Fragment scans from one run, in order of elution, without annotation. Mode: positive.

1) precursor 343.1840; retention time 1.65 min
127.0474:999 155.0483:597 70.0132:364 86.0493:281 129.0634:265 110.0289:248 183.1195:195 120.0405:189 84.0321:152 136.0389:132

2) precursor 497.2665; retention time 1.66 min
155.0474:999 127.0477:566 244.1064:391 187.0790:390 129.0637:243 156.0451:171 70.0136:154 110.0286:151 254.1300:126 311.1561:122

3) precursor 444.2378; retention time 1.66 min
183.1200:999 155.0477:543 286.1587:420 70.0130:353 127.0476:308 129.0639:288 256.1078:283 211.1191:225 86.0485:207 159.0440:161

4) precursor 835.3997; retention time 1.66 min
835.4006:999 511.2470:249 422.1936:110 155.0468:94 325.1359:85 681.3182:78 286.1236:62 512.2481:61 268.1092:59 592.2701:53

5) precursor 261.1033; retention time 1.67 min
107.0062:999 136.0385:788 120.0406:532 170.0375:458 154.0394:410 98.9307:366 155.0473:256 116.9454:250 113.0297:192 70.0135:178

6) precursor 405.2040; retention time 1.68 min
120.0407:999 231.0893:531 405.2050:475 130.0479:456 147.0775:429 129.0638:405 84.0326:307 186.0627:143 86.0494:139 232.0925:116

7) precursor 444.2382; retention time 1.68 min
183.1199:999 155.0476:630 286.1584:457 70.0129:424 127.0477:317 129.0640:293 86.0486:249 211.1180:247 256.1081:231 189.0948:172

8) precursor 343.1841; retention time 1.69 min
127.0474:999 129.0640:869 155.0477:743 86.0488:605 70.0133:483 110.0292:337 120.0403:330 136.0380:230 143.0818:201 84.0329:200

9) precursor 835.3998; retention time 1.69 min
835.4005:999 511.2472:316 422.1939:96 512.2504:90 681.3206:89 325.1356:87 155.0465:84 592.2736:79 127.0486:69 268.1081:64

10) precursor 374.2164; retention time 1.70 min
86.0490:999 129.0641:523 333.0386:398 199.1515:312 143.0812:275 173.0975:275 120.0410:233 110.0299:232 84.0330:224 130.0112:180

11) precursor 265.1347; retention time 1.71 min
120.0406:999 72.0295:430 166.0546:138 103.0104:79 121.0439:75 110.0288:60 84.0327:49 86.0493:34 129.0656:34 175.0864:29

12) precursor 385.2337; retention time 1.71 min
173.0612:999 185.1362:169 86.0489:148 70.0129:145 174.0643:106 72.0291:79 129.0645:62 110.0295:53 120.0402:43 155.0473:29

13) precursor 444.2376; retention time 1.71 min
183.1191:999 155.0479:626 70.0135:523 127.0479:373 286.1587:354 129.0642:341 86.0486:309 256.1087:261 211.1194:235 84.0319:188

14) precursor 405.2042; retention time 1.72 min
120.0404:999 129.0638:614 130.0476:494 231.0891:490 86.0485:453 405.2060:427 147.0782:357 84.0323:279 136.0387:250 143.0810:210

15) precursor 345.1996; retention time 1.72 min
86.0489:999 129.0639:890 143.0824:629 72.0298:287 127.0476:286 120.0409:224 155.0479:208 189.0955:184 110.0287:156 84.0329:141

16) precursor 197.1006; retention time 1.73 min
154.0399:999 150.9346:544 197.1013:460 124.0732:387 169.1020:366 132.9203:363 70.0132:309 116.9450:196 98.9309:175 120.0406:155

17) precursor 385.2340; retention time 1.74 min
173.0614:999 70.0135:192 185.1355:150 86.0486:128 174.0646:81 72.0299:63 129.0640:35 110.0295:28 127.0476:23 213.1350:22

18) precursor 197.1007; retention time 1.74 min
154.0399:999 197.1009:397 124.0731:353 70.0135:330 169.1020:259 150.9340:259 132.9212:221 153.0328:158 98.9309:133 141.1021:114

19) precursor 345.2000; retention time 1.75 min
86.0489:999 129.0636:883 143.0822:850 72.0293:278 120.0397:224 127.0476:193 175.0794:159 189.0939:146 155.0474:128 157.0647:124

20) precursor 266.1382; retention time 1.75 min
120.0408:999 72.0296:431 166.0538:204 121.0437:92 103.0104:89 110.0287:74 84.0324:51 73.0318:37 129.0637:31 86.0490:29

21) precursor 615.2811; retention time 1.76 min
247.0891:999 615.2828:283 369.1659:229 129.0637:184 430.1854:164 240.1118:157 248.0922:154 351.1547:131 260.1049:102 150.0247:92

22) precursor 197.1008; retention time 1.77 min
154.0394:999 197.1014:406 70.0133:386 124.0728:290 169.1022:274 132.9208:152 153.0315:144 98.0152:131 150.9339:125 98.9310:111

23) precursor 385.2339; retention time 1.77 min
173.0614:999 185.1354:162 86.0488:143 70.0132:134 174.0645:73 72.0296:56 217.0941:36 110.0291:32 129.0630:23 136.0381:22

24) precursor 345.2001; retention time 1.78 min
143.0821:999 86.0487:718 129.0638:444 175.0781:224 72.0305:170 120.0407:168 70.0138:101 171.0817:101 127.0479:100 84.0323:100

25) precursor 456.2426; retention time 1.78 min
261.1034:999 197.1006:509 155.0477:274 183.1199:243 171.0451:233 456.2464:224 136.0386:216 262.1076:156 286.1587:133 143.0456:98

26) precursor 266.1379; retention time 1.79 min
120.0407:999 72.0296:410 166.0540:148 121.0433:119 110.0288:117 84.0324:89 103.0108:60 129.0640:52 156.0421:49 86.0493:48

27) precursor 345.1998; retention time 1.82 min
86.0489:999 143.0820:674 129.0641:312 120.0396:200 110.0291:182 199.1526:153 175.0782:145 72.0295:135 84.0330:128 155.0484:118

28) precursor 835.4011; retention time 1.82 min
835.4017:999 511.2462:235 155.0475:116 422.1957:107 127.0469:94 286.1219:86 325.1368:85 681.3194:76 512.2511:70 268.1081:60

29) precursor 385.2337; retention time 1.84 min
173.0614:999 217.0929:207 70.0131:159 185.1363:157 86.0485:145 129.0642:81 174.0634:78 136.0381:71 197.1014:63 143.0815:61

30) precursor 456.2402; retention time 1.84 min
261.1031:999 197.1010:503 183.1197:277 155.0482:273 171.0453:237 136.0388:179 456.2458:173 262.1065:150 286.1588:143 127.0484:122

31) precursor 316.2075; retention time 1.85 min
171.1177:999 72.0296:959 86.0490:720 149.0249:405 110.0286:288 120.0403:279 84.0322:274 129.0642:257 104.9901:233 217.1314:222

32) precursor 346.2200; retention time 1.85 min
86.0487:999 199.1534:280 143.0822:161 129.0638:149 233.1259:103 120.0412:91 215.1135:81 110.0288:68 120.0259:67 197.1002:65

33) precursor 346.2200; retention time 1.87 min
86.0486:999 199.1530:294 143.0822:147 233.1269:125 215.1133:95 129.0646:82 120.0404:79 87.0517:59 70.0123:52 120.0258:52

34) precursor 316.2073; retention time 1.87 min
72.0298:999 171.1182:831 149.0251:515 86.0491:450 110.0286:274 104.9908:202 217.1291:195 120.0410:188 129.0638:167 84.0333:152

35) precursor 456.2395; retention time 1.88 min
261.1030:999 197.1011:450 155.0481:334 136.0387:290 129.0638:243 171.0455:238 183.1196:204 456.2450:172 262.1065:156 127.0474:149

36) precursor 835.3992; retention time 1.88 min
835.3994:999 511.2467:317 286.1227:152 155.0471:116 422.1960:113 681.3195:86 325.1355:86 127.0480:85 778.3803:69 512.2526:64

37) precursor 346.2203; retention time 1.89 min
86.0489:999 199.1529:208 233.1260:106 129.0638:96 215.1133:67 84.0337:66 87.0527:61 110.0287:61 143.0817:58 120.0393:57

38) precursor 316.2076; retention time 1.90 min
72.0294:999 171.1179:915 149.0251:597 86.0487:544 129.0637:523 110.0281:448 120.0411:440 84.0325:417 104.9908:303 217.1298:289

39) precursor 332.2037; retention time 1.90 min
187.1151:999 86.0487:336 149.0240:310 188.0420:278 142.0869:190 101.0272:142 120.0406:127 110.0289:127 146.0242:123 129.0645:92

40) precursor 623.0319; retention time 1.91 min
623.0324:999 540.0024:806 477.9829:300 558.0139:291 393.9608:180 475.9844:163 455.9809:143 413.9677:113 415.9626:103 541.0060:81

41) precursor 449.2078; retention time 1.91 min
449.2074:999 129.0641:871 120.0409:739 136.0380:703 405.2151:686 249.1015:601 86.0485:597 141.0659:507 70.0129:500 84.0325:475

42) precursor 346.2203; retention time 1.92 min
86.0488:999 199.1531:251 129.0639:142 233.1276:83 120.0392:79 143.0819:69 215.1136:69 84.0330:54 110.0289:54 136.0390:49

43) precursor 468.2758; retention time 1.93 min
468.2758:999 181.0672:873 209.0657:574 147.0777:379 129.0638:320 130.0480:228 86.0490:168 70.0131:143 260.1770:138 136.0387:130

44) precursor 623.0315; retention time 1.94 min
623.0320:999 540.0029:742 477.9850:296 558.0148:258 475.9876:165 393.9613:142 455.9813:125 415.9639:109 413.9693:105 541.0065:86

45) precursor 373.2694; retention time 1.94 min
129.0635:999 127.0477:588 84.0328:539 155.0473:458 86.0493:393 110.0291:304 197.1370:216 70.0132:177 120.0407:133 197.1014:131

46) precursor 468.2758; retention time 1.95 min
181.0674:999 468.2759:947 209.0662:661 147.0777:426 130.0481:313 129.0639:307 70.0134:184 86.0490:180 260.1770:152 182.0709:106

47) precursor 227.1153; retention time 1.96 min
170.0371:999 227.1148:665 114.0133:485 136.0753:420 199.1166:406 86.0126:389 86.0486:330 153.1046:322 114.0509:200 110.0287:168

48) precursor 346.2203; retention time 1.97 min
86.0489:999 129.0640:397 199.1534:321 110.0294:204 120.0403:174 143.0830:133 84.0327:114 136.0402:88 127.0483:73 70.0130:71

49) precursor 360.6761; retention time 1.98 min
110.0291:999 129.0638:987 116.0292:634 86.0490:374 84.0332:301 70.0139:203 187.1171:193 156.0448:189 157.0995:175 127.0482:172

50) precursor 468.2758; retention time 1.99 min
181.0673:999 468.2760:999 209.0663:645 147.0778:440 129.0639:281 130.0480:276 86.0489:163 260.1769:160 70.0134:142 84.0328:118

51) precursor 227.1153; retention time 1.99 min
170.0371:999 227.1150:720 86.0125:497 199.1171:449 136.0751:430 86.0486:348 153.1040:340 114.0132:309 114.0502:155 153.0314:106

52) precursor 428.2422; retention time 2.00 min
155.0476:999 169.1020:931 272.1412:589 127.0476:480 254.1288:412 197.1012:390 226.1306:298 329.1680:264 70.0131:261 129.0634:153

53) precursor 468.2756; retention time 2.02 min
468.2763:999 181.0676:969 209.0660:595 147.0779:419 130.0481:281 129.0639:255 86.0488:153 260.1760:150 70.0134:127 84.0327:116

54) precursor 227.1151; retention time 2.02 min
170.0370:999 227.1154:622 86.0126:362 199.1164:346 136.0748:343 86.0490:330 153.1048:310 114.0131:307 114.0498:165 171.0429:103

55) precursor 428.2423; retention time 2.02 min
155.0479:999 169.1019:893 272.1420:533 127.0478:499 254.1293:370 197.1013:320 329.1678:256 226.1314:250 70.0134:230 175.0780:164

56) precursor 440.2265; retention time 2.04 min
155.0482:999 127.0479:646 136.0391:427 70.0133:288 266.0949:287 173.0614:261 337.1733:232 169.1026:231 129.0637:182 156.0460:181

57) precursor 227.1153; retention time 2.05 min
170.0374:999 227.1151:618 86.0124:450 199.1169:433 136.0753:404 114.0133:386 86.0491:357 153.1046:279 114.0497:144 171.0423:122

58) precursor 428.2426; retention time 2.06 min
169.1022:999 155.0479:988 272.1417:611 127.0478:443 254.1295:392 197.1013:322 226.1312:265 70.0133:242 329.1680:241 129.0638:148

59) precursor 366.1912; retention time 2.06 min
120.0406:999 219.1232:142 129.0641:140 86.0482:114 110.0298:85 121.0446:83 136.0395:82 84.0327:74 70.0135:68 187.1155:66

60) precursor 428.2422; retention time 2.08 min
155.0478:999 169.1020:987 272.1412:563 127.0478:534 254.1293:397 197.1009:357 70.0133:302 226.1314:277 329.1679:264 175.0777:147

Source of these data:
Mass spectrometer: impact HD
Study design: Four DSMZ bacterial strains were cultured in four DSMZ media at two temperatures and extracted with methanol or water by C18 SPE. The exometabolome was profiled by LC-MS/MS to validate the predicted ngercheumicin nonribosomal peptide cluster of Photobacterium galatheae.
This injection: medium: DSMZ medium 1; setting: growth temperature 30 C; extract: methanol; run type: medium control
Project: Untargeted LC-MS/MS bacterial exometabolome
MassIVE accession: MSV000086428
